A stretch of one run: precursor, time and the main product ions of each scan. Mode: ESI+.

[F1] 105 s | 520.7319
104.107 10
124.999 14
184.073 100
484.408 15
502.349 30
502.394 75
503.422 23

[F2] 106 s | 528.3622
104.110 9
161.018 3
339.283 2
425.264 5
427.007 2
443.315 3
457.195 2
469.289 52
475.225 2
492.263 2
498.777 3
504.338 5
510.302 2
528.361 100

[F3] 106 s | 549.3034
59.064 100
184.076 38
185.081 5
195.039 17
229.008 11
339.291 33
435.161 14
485.261 79
485.306 16
490.239 8
490.254 12
491.229 4

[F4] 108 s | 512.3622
184.073 37
185.079 12
185.089 2
186.077 18
196.037 2
431.391 2
441.361 2
441.378 5
449.375 3
494.324 2
494.359 3
495.389 9
510.740 2
512.361 100

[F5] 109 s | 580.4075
104.109 3
184.074 14
504.345 7
522.355 100
580.408 10

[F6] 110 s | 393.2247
113.136 5
115.076 8
149.023 100
167.035 10
195.036 9
199.145 5
217.014 13
261.148 7
319.200 5
333.281 7
333.314 3
357.277 6
376.259 38
393.225 22

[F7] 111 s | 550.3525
59.064 34
59.086 3
60.067 2
124.999 4
184.073 39
228.998 3
435.167 32
436.179 2
449.291 3
490.290 3
491.226 11
492.241 3
496.416 3
550.348 100

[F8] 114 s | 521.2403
104.105 5
185.086 8
195.040 33
213.050 53
229.006 7
259.014 71
401.199 15
409.123 3
461.197 20
465.176 100
465.207 23
503.337 3
503.409 10
504.339 14

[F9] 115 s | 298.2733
83.087 4
109.100 7
168.117 10
256.134 10
256.962 11
298.277 100

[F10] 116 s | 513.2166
125.000 7
148.889 4
166.061 2
184.074 29
185.075 2
186.081 4
232.982 14
250.995 5
319.197 13
327.294 8
457.153 100
510.344 5
513.220 71

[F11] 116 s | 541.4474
175.148 7
184.072 8
263.234 9
281.244 15
317.273 4
347.291 5
481.174 8
483.373 44
505.425 83
506.438 11
523.436 100
524.336 37
524.368 26
541.452 42

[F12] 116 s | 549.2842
59.064 15
104.109 4
105.114 1
184.074 9
185.076 3
229.001 1
435.171 4
490.244 9
493.267 2
531.372 4
547.557 1
547.590 1
547.662 1
549.289 100

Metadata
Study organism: Homo sapiens/Rattus norvegicus
Method: QTOF positive mode
Study: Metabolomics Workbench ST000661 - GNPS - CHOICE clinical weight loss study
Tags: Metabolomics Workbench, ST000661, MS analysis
